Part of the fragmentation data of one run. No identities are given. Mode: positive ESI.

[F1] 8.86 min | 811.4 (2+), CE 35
308.2 , 3
666.2 , 13
667.0 , 2
679.8 , 10
680.5 , 40
681.4 , 4
691.5 , 2
722.9 , 14
728.1 , 6
728.9 , 2
736.9 , 100
738.0 , 5
788.5 , 13
793.3 , 3
793.9 , 8
994.4 , 2
995.5 , 3
1065.4 , 4
1066.5 , 8
1164.4 , 7
1165.5 , 14
1166.5 , 7
1221.5 , 4
1222.5 , 6
1223.5 , 3

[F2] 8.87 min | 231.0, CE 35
103.3 , 2
111.1 , 2
116.2 , 4
127.2 , 6
129.0 , 2
130.1 , 5
132.4 , 11
137.3 , 2
143.2 , 4
144.3 , 5
147.0 , 6
150.7 , 3
155.2 , 3
157.2 , 2
158.2 , 3
168.4 , 3
170.4 , 5
171.1 , 13
175.2 , 6
183.2 , 2
185.2 , 15
187.0 , 53
188.2 , 3
189.1 , 20
195.1 , 14
196.2 , 27
199.1 , 3
202.3 , 8
203.2 , 10
207.7 , 7
212.2 , 11
213.2 , 100
214.2 , 19
221.8 , 17

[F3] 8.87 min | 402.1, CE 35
171.4 , 25
214.5 , 25
227.1 , 7
240.3 , 6
261.2 , 100
296.5 , 8
312.1 , 38
340.2 , 28
356.9 , 21
383.8 , 11
385.4 , 44
387.4 , 22

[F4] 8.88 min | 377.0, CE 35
308.0 , 32
309.0 , 100

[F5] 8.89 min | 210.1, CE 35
175.1 , 6
193.0 , 100

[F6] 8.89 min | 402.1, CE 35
149.2 , 13
159.0 , 21
183.3 , 22
231.2 , 87
240.2 , 44
253.4 , 22
312.3 , 43
319.9 , 100
321.1 , 46
327.2 , 43
335.6 , 14
357.2 , 74
361.2 , 15
366.5 , 63
370.1 , 52
384.2 , 36

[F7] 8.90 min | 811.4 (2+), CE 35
308.2 , 3
439.2 , 2
666.2 , 16
667.1 , 5
671.6 , 4
680.2 , 53
681.0 , 14
723.0 , 19
727.8 , 4
728.5 , 4
736.8 , 100
737.5 , 33
788.5 , 28
793.2 , 5
794.0 , 7
801.8 , 2
994.5 , 3
995.5 , 5
1065.6 , 6
1066.5 , 7
1164.5 , 8
1165.5 , 20
1166.6 , 6
1221.6 , 3
1222.5 , 11
1223.7 , 3

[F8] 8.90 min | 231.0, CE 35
73.3 , 4
101.2 , 6
108.4 , 10
116.4 , 14
121.3 , 16
129.2 , 10
139.0 , 12
145.5 , 5
152.1 , 6
171.1 , 25
184.4 , 17
185.1 , 24
187.0 , 48
195.6 , 23
196.2 , 7
197.9 , 4
199.2 , 18
207.8 , 21
212.0 , 43
213.2 , 100
214.0 , 27
215.3 , 10

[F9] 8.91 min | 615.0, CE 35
404.9 , 16
423.0 , 100

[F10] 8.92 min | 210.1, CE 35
175.1 , 6
192.9 , 100

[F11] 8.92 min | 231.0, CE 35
104.4 , 5
116.2 , 18
123.5 , 4
125.1 , 12
126.3 , 3
127.3 , 4
141.0 , 5
155.4 , 26
157.1 , 7
159.0 , 4
160.4 , 6
173.2 , 10
175.3 , 9
183.1 , 13
185.2 , 5
187.1 , 35
194.0 , 7
195.2 , 9
196.1 , 23
199.0 , 3
200.3 , 11
202.0 , 7
207.1 , 8
208.3 , 9
213.0 , 100
214.1 , 31

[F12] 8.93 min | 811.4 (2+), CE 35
308.2 , 2
666.4 , 16
680.1 , 41
680.9 , 14
722.8 , 14
723.6 , 3
728.1 , 6
736.9 , 100
737.9 , 3
788.3 , 13
789.0 , 6
793.5 , 7
794.5 , 2
994.5 , 3
995.4 , 2
1065.6 , 4
1066.5 , 5
1164.5 , 7
1165.6 , 13
1166.6 , 5
1221.5 , 3
1222.5 , 6
1223.6 , 4

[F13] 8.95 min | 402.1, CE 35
178.2 , 9
190.0 , 61
223.4 , 35
240.3 , 24
258.1 , 17
283.5 , 35
286.1 , 37
311.0 , 65
321.3 , 22
336.5 , 100
340.6 , 76
354.2 , 67
358.4 , 7
366.2 , 24
383.6 , 40
394.2 , 58

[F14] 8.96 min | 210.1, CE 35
175.1 , 6
192.9 , 100

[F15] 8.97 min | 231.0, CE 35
104.5 , 3
105.4 , 5
109.3 , 3
130.1 , 2
132.5 , 4
133.4 , 13
138.4 , 3
155.1 , 2
157.2 , 6
161.2 , 5
167.3 , 2
171.1 , 11
175.2 , 3
183.2 , 3
186.5 , 22
187.2 , 10
195.2 , 5
196.5 , 10
199.1 , 12
203.1 , 12
212.9 , 100
214.1 , 21

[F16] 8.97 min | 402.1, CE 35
148.2 , 17
203.8 , 16
243.3 , 12
256.2 , 9
276.2 , 84
287.3 , 13
296.1 , 100
297.2 , 22
313.3 , 28
357.1 , 35
374.0 , 25
384.4 , 73

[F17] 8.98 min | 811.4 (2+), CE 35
308.1 , 3
456.2 , 2
666.2 , 12
667.0 , 4
671.2 , 3
679.9 , 22
680.5 , 49
681.4 , 2
682.8 , 2
722.8 , 16
723.5 , 5
728.2 , 5
736.5 , 32
737.2 , 100
787.9 , 3
788.6 , 18
793.2 , 4
794.0 , 5
801.8 , 3
994.4 , 3
995.5 , 4
1065.3 , 5
1066.4 , 7
1067.5 , 2
1164.5 , 7
1165.5 , 18
1166.5 , 5
1221.5 , 3
1222.5 , 10
1223.6 , 3

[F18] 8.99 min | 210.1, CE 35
175.0 , 6
192.9 , 100

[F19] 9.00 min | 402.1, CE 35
195.1 , 27
197.6 , 34
198.3 , 10
210.0 , 22
240.3 , 15
245.6 , 16
283.3 , 17
311.4 , 6
312.4 , 17
313.9 , 13
316.1 , 100
320.1 , 16
331.5 , 15
355.5 , 7
356.5 , 6
360.2 , 8
366.2 , 9
371.1 , 31
384.2 , 27
385.3 , 30
402.4 , 17

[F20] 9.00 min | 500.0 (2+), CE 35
231.3 , 16
306.9 , 19
403.7 , 100
407.9 , 31
445.8 , 14
457.0 , 8
464.3 , 8
481.9 , 34

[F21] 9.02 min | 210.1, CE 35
175.1 , 8
192.5 , 21
193.1 , 100

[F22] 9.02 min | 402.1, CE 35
149.4 , 22
198.2 , 14
269.8 , 68
312.2 , 17
321.1 , 98
331.4 , 100
346.4 , 61
371.2 , 44
374.3 , 17
383.3 , 64
384.0 , 20

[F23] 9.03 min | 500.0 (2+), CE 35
197.3 , 35
250.3 , 29
363.8 , 42
364.9 , 27
421.4 , 29
443.3 , 37
456.8 , 100
463.9 , 20

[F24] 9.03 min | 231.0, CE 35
83.4 , 9
84.6 , 6
105.3 , 27
124.2 , 6
127.2 , 9
128.2 , 23
129.0 , 5
133.4 , 4
143.3 , 5
148.6 , 41
172.0 , 5
173.0 , 12
185.4 , 22
187.1 , 52
188.1 , 7
195.3 , 39
196.2 , 14
199.4 , 6
204.2 , 20
208.1 , 53
212.3 , 49
213.2 , 100
214.1 , 7

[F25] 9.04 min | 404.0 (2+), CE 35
179.4 , 3
212.1 , 5
308.1 , 100
328.6 , 2
385.3 , 10
423.0 , 3

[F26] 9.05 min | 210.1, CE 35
174.9 , 6
193.0 , 100

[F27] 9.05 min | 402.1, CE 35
137.3 , 25
148.2 , 30
175.0 , 22
240.3 , 30
241.5 , 42
255.8 , 40
315.4 , 23
331.2 , 16
339.4 , 100
370.9 , 37
373.8 , 19
384.1 , 89
384.9 , 38

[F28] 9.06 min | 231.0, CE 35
85.5 , 4
89.3 , 3
98.4 , 5
110.2 , 6
116.1 , 8
127.4 , 4
177.3 , 4
186.7 , 12
188.3 , 4
199.0 , 40
201.4 , 4
202.1 , 6
203.2 , 13
210.8 , 3
212.2 , 25
213.2 , 100
214.2 , 25

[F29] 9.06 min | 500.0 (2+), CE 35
210.3 , 51
253.4 , 34
304.9 , 15
309.0 , 44
315.2 , 100
367.4 , 50
383.1 , 19
408.2 , 8
435.3 , 12
439.6 , 68
454.2 , 16
481.2 , 24
481.8 , 15
485.3 , 17

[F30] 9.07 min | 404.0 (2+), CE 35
308.0 , 100
336.2 , 4
385.1 , 2
423.2 , 3

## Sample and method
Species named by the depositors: Spinacia oleracea
Mass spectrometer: LTQ-FT (Thermo Fisher Scientific)
Run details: tissue: leaf; cultivar: Kurohaminstarland; organism: Spinacia oleracea
Study: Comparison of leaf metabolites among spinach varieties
